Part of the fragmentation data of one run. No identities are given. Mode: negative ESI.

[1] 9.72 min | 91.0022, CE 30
strong (>30%): 73.987

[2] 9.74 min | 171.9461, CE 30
strong (>30%): 99.924 115.919 130.086 154.946 171.946
medium (5-30%): 74.023 93.033 111.080 116.919 127.075 127.111 134.864 136.862
weak (<5%): 127.956 128.070 144.045

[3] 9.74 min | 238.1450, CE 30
strong (>30%): 74.023
medium (5-30%): 194.906
weak (<5%): 116.927

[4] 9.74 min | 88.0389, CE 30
strong (>30%): 88.039
medium (5-30%): 59.012 71.012
weak (<5%): 56.021

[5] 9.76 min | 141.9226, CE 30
strong (>30%): 99.924
medium (5-30%): 100.925 109.933 141.923

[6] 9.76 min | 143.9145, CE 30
strong (>30%): 99.925
medium (5-30%): 100.075 100.925 101.923 115.920 143.914

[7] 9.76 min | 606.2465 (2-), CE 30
strong (>30%): 85.028 113.023 671.276 833.330 834.337 931.354
medium (5-30%): 95.012 101.023 127.039 139.039 159.102 281.140 408.145 416.161 425.768 655.243 672.279 755.289 916.113 932.354 1009.409 1010.398

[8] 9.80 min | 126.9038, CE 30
strong (>30%): 126.904
medium (5-30%): 82.028 83.049
weak (<5%): 53.002 70.086 84.044 85.028 98.023 109.028 109.040

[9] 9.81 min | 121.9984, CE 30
strong (>30%): 94.029
medium (5-30%): 61.987 65.997 66.033 94.979 95.012

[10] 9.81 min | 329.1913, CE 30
strong (>30%): 61.987 291.990
medium (5-30%): 53.931 165.101 175.916

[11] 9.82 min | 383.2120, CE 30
strong (>30%): 383.212
medium (5-30%): 94.979
weak (<5%): 79.956

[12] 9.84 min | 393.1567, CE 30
strong (>30%): 61.987
medium (5-30%): 74.991 166.001 347.012

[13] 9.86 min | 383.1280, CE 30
strong (>30%): 94.980
medium (5-30%): 79.956 383.130

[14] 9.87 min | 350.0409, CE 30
strong (>30%): 61.987

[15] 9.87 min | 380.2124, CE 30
strong (>30%): 380.213
medium (5-30%): 267.093 281.107
weak (<5%): 57.932 58.088 61.986 62.996 88.870 124.006 126.858 195.861

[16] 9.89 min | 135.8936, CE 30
strong (>30%): 92.024 93.033 135.894
medium (5-30%): 80.964 92.049 93.027 93.044 99.924 108.044 109.003

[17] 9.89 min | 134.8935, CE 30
strong (>30%): 134.894
medium (5-30%): 92.024
weak (<5%): 92.049 99.924 107.035

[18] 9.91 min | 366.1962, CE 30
strong (>30%): 366.197
weak (<5%): 53.052 61.987 84.044 124.006 195.076

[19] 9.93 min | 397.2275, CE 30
strong (>30%): 397.228
medium (5-30%): 94.979
weak (<5%): 61.987

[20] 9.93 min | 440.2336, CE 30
strong (>30%): 440.234
medium (5-30%): 383.212
weak (<5%): 61.987 154.017

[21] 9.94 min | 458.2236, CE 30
strong (>30%): 458.224
medium (5-30%): 274.113 332.118
weak (<5%): 50.913 50.915 51.919 61.987 71.937 85.968 87.954 116.927 140.178 230.081

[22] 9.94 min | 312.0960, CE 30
strong (>30%): 134.046

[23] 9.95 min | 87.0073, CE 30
strong (>30%): 87.007
weak (<5%): 59.012

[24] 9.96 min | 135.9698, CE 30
strong (>30%): 92.024 93.033 135.970
medium (5-30%): 80.964 92.049 93.045 99.924 108.044 109.003

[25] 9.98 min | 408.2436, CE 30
strong (>30%): 408.245
weak (<5%): 61.987 86.871 131.886 137.009 143.187 222.885 244.915

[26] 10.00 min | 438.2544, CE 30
strong (>30%): 438.255
weak (<5%): 61.987 83.905 111.995 116.935 122.139 123.079 140.014 243.093 296.047 303.923 310.232

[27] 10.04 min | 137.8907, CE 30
strong (>30%): 93.033 109.003 137.891
medium (5-30%): 65.997 93.044 94.028 94.035 99.924 111.007 123.032

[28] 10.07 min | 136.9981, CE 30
strong (>30%): 93.033 93.044 109.003
medium (5-30%): 65.997 94.028
weak (<5%): 94.036 99.924

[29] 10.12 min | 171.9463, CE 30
strong (>30%): 99.925 115.919 130.086 154.947 171.946
medium (5-30%): 74.023 101.013 111.080 116.919 127.075 127.111 134.864 136.862
weak (<5%): 93.033 103.038 144.045

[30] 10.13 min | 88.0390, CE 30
strong (>30%): 88.039
medium (5-30%): 59.012 71.012
weak (<5%): 67.008 84.902

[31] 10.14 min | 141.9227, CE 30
strong (>30%): 99.924
medium (5-30%): 100.925 109.933 141.923

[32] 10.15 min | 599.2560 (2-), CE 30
strong (>30%): 85.028 113.023 799.400 943.449 961.455 962.456
medium (5-30%): 95.012 99.007 101.023 106.832 125.023 160.038 446.579 568.262 599.256 655.283 781.382 781.783 782.391 800.401 944.430 979.453

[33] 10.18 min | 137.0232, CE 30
strong (>30%): 93.033 93.044 109.003 137.023
medium (5-30%): 94.028 99.925
weak (<5%): 65.997 92.049

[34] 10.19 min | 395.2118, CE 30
strong (>30%): 395.212
medium (5-30%): 94.979
weak (<5%): 51.984 58.916 61.987 74.911 86.002 175.911 180.214 303.201

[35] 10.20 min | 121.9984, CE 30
strong (>30%): 94.028
medium (5-30%): 61.987 65.997 66.033 94.979 95.012 121.999

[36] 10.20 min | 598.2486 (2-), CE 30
strong (>30%): 85.028 113.023 479.213 488.219 589.244 589.746 797.377 959.442 977.450
medium (5-30%): 95.012 99.007 101.023 143.034 203.144 247.134 479.716 488.723 590.245 798.388 815.399 960.439 978.446

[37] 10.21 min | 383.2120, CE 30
strong (>30%): 383.212
weak (<5%): 94.979 365.200

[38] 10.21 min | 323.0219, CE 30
strong (>30%): 154.947 287.046
medium (5-30%): 64.058 84.922 172.957

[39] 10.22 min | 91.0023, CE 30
strong (>30%): 55.085 66.991

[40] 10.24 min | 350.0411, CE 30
strong (>30%): 61.987

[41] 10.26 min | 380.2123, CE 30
strong (>30%): 380.212
medium (5-30%): 138.022
weak (<5%): 61.987 77.883 94.979 124.006 138.031 144.857 174.226 267.092

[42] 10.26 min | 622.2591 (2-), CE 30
strong (>30%): 113.023 480.223 489.227 590.251 590.753 799.401 961.450 979.461 1199.519 1200.525
medium (5-30%): 101.023 205.159 480.723 481.226 489.729 591.251 599.256 800.401 817.409 931.352 962.450 980.463

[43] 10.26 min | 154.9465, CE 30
strong (>30%): 111.019 154.946
medium (5-30%): 58.028 84.044 85.003 96.007 112.039 114.055 115.919 124.039
weak (<5%): 64.991 67.904 82.028 111.044 126.055

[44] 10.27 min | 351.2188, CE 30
strong (>30%): 61.987
medium (5-30%): 189.128 271.208
weak (<5%): 191.069

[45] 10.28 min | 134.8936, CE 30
strong (>30%): 134.894
medium (5-30%): 92.024
weak (<5%): 99.925 107.035

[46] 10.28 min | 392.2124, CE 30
strong (>30%): 392.213
medium (5-30%): 124.006
weak (<5%): 79.956 103.039 128.877 303.025 347.013

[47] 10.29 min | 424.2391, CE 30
strong (>30%): 424.239
weak (<5%): 61.987 91.989 124.006 274.882 292.894

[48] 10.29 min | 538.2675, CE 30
strong (>30%): 274.882 388.969
medium (5-30%): 112.131 123.096 138.959 156.085 208.078 227.108 251.098 342.339 431.514 442.947 504.421

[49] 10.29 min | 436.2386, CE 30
strong (>30%): 436.239
weak (<5%): 61.987 92.670 92.675 124.006

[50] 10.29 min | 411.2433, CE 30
strong (>30%): 411.244
weak (<5%): 53.005 61.987 94.979 123.122 124.006

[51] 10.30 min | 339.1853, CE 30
strong (>30%): 339.186
medium (5-30%): 94.979
weak (<5%): 61.987 74.975 79.956 171.117 312.977

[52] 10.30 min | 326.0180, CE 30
strong (>30%): 154.947
medium (5-30%): 151.114 155.946 156.943 287.045 299.704

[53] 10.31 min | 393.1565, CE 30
strong (>30%): 124.006 199.076 273.114
medium (5-30%): 93.033 106.980 200.079 347.012 360.240
weak (<5%): 329.259

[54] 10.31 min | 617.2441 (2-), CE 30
strong (>30%): 1199.520 1200.527
medium (5-30%): 1201.531

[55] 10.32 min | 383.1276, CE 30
strong (>30%): 94.979
medium (5-30%): 79.956 383.130

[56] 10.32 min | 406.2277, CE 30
strong (>30%): 406.228
medium (5-30%): 115.050
weak (<5%): 94.979 116.927 174.055 226.986 259.065 262.886 274.882 324.889 359.155

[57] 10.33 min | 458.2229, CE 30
strong (>30%): 458.224
medium (5-30%): 332.117
weak (<5%): 50.915 57.896 61.987 84.976 116.927 124.006 188.149 396.318

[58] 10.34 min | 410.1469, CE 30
strong (>30%): 61.987

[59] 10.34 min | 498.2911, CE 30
strong (>30%): 498.291
weak (<5%): 59.950 87.092 445.118

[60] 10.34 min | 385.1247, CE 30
strong (>30%): 61.987 94.979 115.919
medium (5-30%): 61.895 96.975 187.070 272.085

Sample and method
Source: Mus musculus
Mass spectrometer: Thermo Q Exactive Orbitrap
Strain: C57BL/6
Time: day 21 after surgery
Method: negative mode
Treatment: sham surgery
Material: kidney
Dataset: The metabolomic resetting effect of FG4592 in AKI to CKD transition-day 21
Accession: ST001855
